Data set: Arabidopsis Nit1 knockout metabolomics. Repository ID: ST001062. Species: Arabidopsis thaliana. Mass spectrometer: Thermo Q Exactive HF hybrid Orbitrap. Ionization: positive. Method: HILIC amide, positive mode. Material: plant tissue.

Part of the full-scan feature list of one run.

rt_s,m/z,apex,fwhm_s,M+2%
395,163.1119,1.8e6,4,-
395,105.0701,1.2e6,4,-
395,464.1685,1.2e6,5,-
396,207.1019,1.2e6,4,-
396,443.2981,5.6e6,2,-
396,524.1769,4.4e6,4,7
396,355.1182,2.1e6,4,-
396,490.1925,1.8e6,4,-
396,492.2445,1.3e6,3,-
396,402.1401,1.2e6,2,-
397,441.1033,2.1e6,2,-
397,355.1869,1.7e6,3,-
397,319.1404,1.3e6,3,-
398,74.0965,2.5e6,4,-
398,222.0434,1.4e6,3,-
398,251.1064,1.3e6,2,-
398,235.1114,2.6e6,3,-
398,198.0873,2.1e6,3,-
398,231.1341,1.4e6,3,-
399,176.0742,8.6e6,3,4
399,145.1086,6.7e6,3,-
399,130.0500,5.5e6,8,-
399,161.0633,2.3e6,3,-
399,352.1607,9.4e6,2,-
399,146.0602,9.1e6,2,3
399,240.0717,6.9e6,2,7
399,213.0906,6.0e6,5,-
399,191.0852,5.7e6,3,-
399,185.0447,4.1e6,2,-
399,303.1455,3.3e6,3,-
399,256.1393,2.9e6,3,-
399,148.0792,2.3e6,3,-
399,81.0338,1.7e6,1,-
399,380.1920,1.5e6,2,-
399,362.1089,1.5e6,3,-
399,239.1128,1.5e6,3,-
399,210.0612,1.4e6,3,-
399,130.0864,1.1e6,3,-
400,100.0758,6.6e6,6,-
400,191.1433,6.4e6,3,-
400,335.0613,5.0e6,2,-
400,560.2345,4.4e6,2,-
400,199.0635,3.7e6,4,-
400,471.1768,3.6e6,2,-
400,160.0606,3.4e6,3,-
400,91.0291,2.8e6,2,-
400,554.1873,2.7e6,2,-
400,122.0714,2.6e6,5,-
400,240.1457,2.4e6,3,-
400,190.1076,2.2e6,4,-
400,454.2292,2.2e6,2,-
400,391.1209,1.9e6,6,-
400,373.1467,1.8e6,3,-
400,412.2184,1.8e6,3,-
400,355.1506,1.8e6,2,-
400,91.0309,1.7e6,2,-
400,419.1913,1.7e6,2,-
400,313.0856,1.6e6,2,-
400,370.1531,1.6e6,2,-
400,580.2607,1.4e6,2,-
400,127.0391,1.3e6,2,-
400,378.1401,1.3e6,2,-
400,170.1177,1.3e6,4,-
400,233.1130,1.3e6,3,-
400,188.1284,1.2e6,3,-
400,231.0501,1.2e6,3,-
400,332.1344,9.9e6,2,-
400,352.1032,5.0e6,3,-
400,369.0796,4.8e6,2,-
400,588.2660,3.9e6,2,-
400,431.0018,3.6e6,2,32
400,397.1609,2.2e6,2,-
400,279.9682,1.7e6,3,-
400,217.1185,1.7e6,3,-
400,111.0918,1.4e6,12,-
400,84.0446,1.3e6,10,-
400,252.1267,1.3e6,2,-
401,88.0758,7.6e6,7,-
401,212.1284,5.5e6,2,-
401,240.1015,4.4e6,5,-
401,209.0846,4.1e6,4,-
401,74.0966,3.3e6,4,-
401,118.0864,3.3e6,7,-
401,260.1907,3.0e6,3,-
401,230.1525,3.0e6,2,-
401,358.0995,1.8e6,2,-
401,254.1173,1.6e6,3,-
401,265.1217,1.6e6,2,-
401,183.1495,1.6e6,2,-
401,213.1351,1.3e6,9,-
401,276.1856,1.3e6,3,-
401,100.1122,1.3e6,3,-
401,162.0763,1.2e6,3,-
401,543.2079,1.2e6,3,-
401,355.1869,9.7e6,2,-
401,424.2117,8.7e6,2,-
401,328.1971,2.7e6,2,-
401,293.1135,2.2e6,2,-
401,400.2449,2.1e6,2,-
401,160.0759,1.9e6,3,-
401,567.2666,1.8e6,1,-
401,386.1452,1.5e6,3,-
401,125.0711,9.7e6,2,-
401,95.0605,3.8e6,2,-
401,194.1544,1.2e6,29,-
402,158.0272,4.2e6,2,-
402,141.0005,1.7e6,8,-
402,234.0200,9.1e6,3,9
402,377.0751,4.7e6,2,-
402,130.0501,4.3e6,4,-
402,292.1330,4.0e6,2,-
402,338.1383,2.2e6,2,-
402,393.1427,1.9e6,2,-
403,95.0605,4.8e6,2,-
403,112.8959,3.0e6,2,-
403,144.0789,2.5e6,2,-
403,328.1872,1.2e6,2,-
403,88.0759,7.4e6,6,-
403,100.0759,7.2e6,8,-
403,385.1070,3.5e6,2,-
403,321.0951,2.7e6,5,-
403,343.0432,2.3e6,2,-
403,223.0540,1.7e6,2,-
403,129.1387,1.4e6,7,-
403,102.1279,1.3e6,13,-
404,169.0740,9.3e6,4,8
404,132.1214,7.7e6,4,-
404,117.1024,1.4e6,3,-
404,188.0709,6.9e6,3,-
404,124.9228,3.9e6,2,-
404,281.0094,3.3e6,2,15
404,243.0534,2.5e6,3,-
404,396.1508,2.4e6,2,-
404,210.0798,1.5e6,2,-
404,417.0800,1.4e6,2,-
404,114.8929,1.3e6,5,-
405,103.0544,2.1e6,3,-
405,325.9599,2.5e6,3,21
405,409.9214,1.8e6,3,32
406,380.2186,2.1e6,3,-
406,202.9180,1.4e6,3,-
406,317.1549,2.5e6,2,-
407,560.2345,3.0e6,3,7
407,581.1638,3.3e6,3,10
407,619.1197,1.4e6,3,12
408,76.0759,1.5e6,2,-
409,137.0633,5.8e6,3,5
409,299.1163,5.6e6,3,4
409,240.0822,3.3e6,18,-
409,417.0354,3.1e6,3,15
409,454.9914,1.7e6,2,17
409,379.0793,1.6e6,3,-
409,422.1662,2.7e6,3,-
410,443.0955,4.6e6,3,7
410,163.0901,4.0e6,4,5
410,100.0758,3.8e6,8,-
410,88.0758,3.1e6,11,-
411,304.0796,1.4e6,3,-
411,160.1082,8.8e6,3,-
411,123.9279,2.0e6,4,-
411,79.9898,1.2e6,7,-
412,86.0965,4.3e6,2,-
412,122.9191,1.3e6,7,-
413,182.0581,4.9e6,3,9
413,144.1021,3.2e6,3,-
413,291.9753,2.2e6,3,29
413,518.0592,6.5e6,3,22
413,242.0614,5.6e6,3,9
413,400.1463,4.8e6,3,8
413,238.0933,3.3e6,3,8
413,438.1023,3.2e6,3,11
413,639.9767,2.5e6,3,29
414,204.1056,1.6e6,4,-
415,226.0665,1.3e6,9,-
415,122.9201,1.9e6,4,-
416,100.0758,3.0e6,5,-
416,123.9280,2.5e6,4,-
416,229.0662,3.3e6,2,-
417,392.0748,2.0e6,3,-
417,354.1187,1.4e6,3,-
417,430.0305,1.2e6,3,-
417,291.8510,4.8e6,10,-
417,628.6916,2.9e6,9,26
417,207.8896,2.1e6,12,-
417,122.9194,1.9e6,9,-
418,293.8489,1.4e6,10,-
418,626.6934,4.7e6,9,-
418,710.6552,2.8e6,7,-
418,712.6535,1.9e6,9,32
418,126.9209,1.5e6,12,-
419,794.6163,1.8e6,8,87
419,234.1258,1.6e6,16,-
419,294.8435,4.3e6,10,-
419,462.7665,1.5e6,9,-
419,72.7102,1.4e6,11,-
420,79.9898,1.6e6,9,-
420,546.7285,1.5e6,9,-
420,880.5757,1.2e6,7,-
420,100.0758,2.9e6,2,-
421,245.0980,1.4e6,2,-
422,282.1780,4.2e6,2,-
422,207.1166,3.0e6,3,-
422,86.0965,3.0e6,1,-
422,291.2344,2.3e6,2,-
422,273.1214,1.7e6,2,-
422,164.0925,1.4e6,2,-
422,360.1657,1.3e6,4,-
422,229.0662,1.2e6,3,-
422,474.1610,1.2e6,2,-
422,88.0758,5.5e6,3,-
422,74.0965,3.3e6,3,-
422,126.1367,2.1e6,3,-
422,217.1186,1.4e6,3,-
423,261.1562,2.8e6,4,-
423,291.9754,1.7e6,3,21
423,208.0140,1.0e7,3,16
423,441.1794,2.4e6,3,-
423,130.0864,1.9e6,4,-
423,353.1712,1.7e6,4,-
423,479.1352,1.3e6,3,-
425,353.0636,1.2e6,3,-
426,277.1584,2.7e6,3,-
426,315.1143,1.1e6,3,9
426,392.0747,8.1e6,2,7
426,332.1344,5.3e6,5,3
426,146.0636,4.5e6,7,-
426,207.0655,4.3e6,2,-
426,290.0640,2.5e6,3,7
426,430.0307,1.5e6,3,14
427,194.1178,1.6e6,3,-
427,321.0950,7.1e6,3,6
427,74.0965,3.4e6,5,-
428,63.0637,2.2e6,3,-
428,392.1509,1.6e6,3,-
428,202.1263,8.2e6,33,-
428,188.1106,3.5e6,29,-
428,267.1109,1.6e6,6,8
429,307.0794,2.5e6,3,4
429,347.0744,1.2e6,3,-
430,129.1215,6.5e6,3,-
430,342.1413,4.0e6,3,-
430,208.1811,3.8e6,2,-
430,326.1447,2.7e6,4,-
430,380.0972,2.1e6,3,6
430,180.0882,1.6e6,3,-
430,74.0966,3.8e6,5,-
430,396.1770,2.2e6,2,-
430,374.1450,1.7e6,3,-
431,263.0532,8.5e6,3,7
431,252.2073,5.1e6,3,-
431,146.0602,2.7e6,1,-
431,332.2482,2.2e6,3,-
431,166.6278,2.0e6,2,-
432,323.0566,5.5e6,3,9
432,325.1399,5.3e6,2,-
432,793.3301,3.3e6,2,13
432,308.1133,1.2e6,2,-
432,118.0653,1.3e6,5,-
433,62.0603,4.9e6,3,-
433,576.2296,4.3e6,3,-
433,597.1589,1.7e6,3,-
433,386.1307,9.8e6,3,8
433,224.0777,8.1e6,3,8
433,541.9996,2.5e6,3,25
433,483.1143,2.4e6,3,10
433,504.0436,2.2e6,3,18
433,146.0813,1.9e6,5,-
433,466.0877,1.6e6,3,15
433,117.1024,1.2e6,3,-
433,100.0758,6.1e6,18,-
434,74.0965,3.6e6,3,-
434,335.0743,2.5e6,8,-
434,215.1869,2.4e6,2,-
434,256.2023,2.1e6,2,-
434,176.0920,1.8e6,7,-
434,303.1933,1.6e6,2,-
434,208.1369,1.1e6,2,-
434,88.0758,7.1e6,3,-
435,260.0535,8.6e6,7,6
435,282.1200,6.1e6,2,-
435,217.1186,4.8e6,2,-
435,215.0505,3.0e6,2,-
437,70.0653,8.1e6,1,-
437,133.0320,3.9e6,3,-
437,300.0484,2.4e6,3,-
437,279.1110,2.3e6,6,-
437,578.2451,1.9e6,5,-
437,490.1926,1.2e6,5,-
437,160.0370,1.2e6,2,-
437,104.0530,1.1e6,3,-
438,158.0612,3.5e6,4,-
438,118.0686,9.5e6,3,-
438,271.1511,8.5e6,2,8
438,439.2191,5.6e6,3,-
438,305.1211,4.4e6,3,-
438,300.1655,1.5e6,3,-
438,134.1601,1.2e6,3,-
438,138.0393,1.1e6,3,-
438,255.0978,9.9e6,2,-
438,123.0554,3.8e6,2,-
438,203.1029,1.1e6,3,-
439,304.0796,9.6e6,2,6
439,88.0758,6.7e6,5,-
439,522.2008,4.1e6,2,-
439,241.0588,2.8e6,2,-
439,385.2193,2.2e6,2,-
439,272.1294,2.2e6,2,-
439,484.1852,1.9e6,2,-
439,221.0923,1.6e6,3,-
439,522.1413,1.3e6,2,-
440,225.0759,5.6e6,3,-
440,432.1868,3.1e6,3,-
440,207.0654,2.9e6,2,-
440,106.2690,1.8e6,3,-
440,811.2061,1.5e6,2,-
440,106.2713,1.2e6,3,-
441,348.1956,4.8e6,3,-
441,244.2135,8.9e6,2,-
441,260.0534,8.9e6,4,7
441,309.0408,8.7e6,2,12
441,386.1516,2.4e6,2,-
441,543.1480,2.0e6,2,-
441,247.0791,1.7e6,2,-
441,293.0666,1.4e6,2,-
441,118.0653,1.4e6,17,-
443,227.0431,2.8e6,3,-
443,174.0949,1.2e6,21,-
443,375.0926,5.7e6,3,3
443,380.0776,5.0e6,3,11
443,197.0325,2.7e6,3,-
443,181.0585,1.9e6,3,-
443,234.0200,5.0e6,9,-
443,492.1484,3.6e6,2,10
443,379.0827,3.5e6,3,-
443,397.0747,3.0e6,4,-
443,221.0310,2.7e6,8,-
443,160.0970,2.1e6,3,-
443,284.0899,2.0e6,6,-
443,248.0323,1.9e6,3,-
443,332.1344,1.8e6,11,-
443,147.1129,1.6e6,6,-
443,363.0692,1.6e6,2,-
443,219.0142,1.4e6,8,-
443,476.1745,1.4e6,2,-
443,351.1411,1.3e6,2,-
443,249.0374,1.3e6,9,-
443,364.1038,1.2e6,3,-
444,123.0669,5.8e6,3,5
444,405.1165,2.8e6,5,-
444,465.1196,2.3e6,2,-
444,116.0707,1.3e6,6,-
445,118.0864,5.5e6,7,-
445,212.1761,4.9e6,3,-
445,85.0285,2.4e6,6,-
445,215.1024,1.9e6,4,-
445,305.1212,3.7e6,3,-
445,237.0847,3.0e6,4,-
445,427.1211,2.3e6,8,-
445,246.0200,2.1e6,3,-
445,322.0986,1.5e6,3,-
446,198.0975,6.5e6,11,-
446,359.0857,1.3e6,2,-
446,145.0497,4.4e6,11,-
446,130.0501,2.3e6,4,-
446,383.1165,1.2e6,8,-
446,553.1802,3.5e6,3,-
446,124.0871,3.4e6,1,-
446,85.0286,3.0e6,7,-
446,263.1428,1.9e6,2,-
446,219.0169,1.5e6,8,-
446,84.0445,1.3e6,5,-
447,201.1713,7.2e6,2,-
447,72.0445,5.6e6,3,-
447,124.0871,4.2e6,2,-
447,116.0708,3.6e6,5,-
447,291.1666,3.1e6,8,-
447,242.0427,2.7e6,7,-
447,244.0795,2.4e6,8,-
447,127.0391,2.4e6,12,-
447,283.1325,1.8e6,2,-
447,200.0323,1.5e6,4,-
447,356.1567,1.5e6,2,-
447,163.0603,1.4e6,12,-
447,219.0394,1.2e6,3,-
448,236.0566,9.4e6,2,3
448,274.0125,3.7e6,2,-
448,134.0813,3.5e6,4,-
448,240.1345,2.2e6,3,-
448,289.9865,2.0e6,2,-
448,164.0920,1.2e6,6,-
448,340.1790,1.1e6,3,-
448,100.0758,5.1e6,12,-
448,323.0742,1.5e6,3,-
448,339.0482,3.7e6,3,-
448,314.1449,2.0e6,5,-
449,349.0900,5.6e6,3,-
449,74.0965,3.8e6,13,-
449,334.1799,2.2e6,3,-
449,333.1160,1.6e6,3,-
449,277.1221,4.8e6,3,-
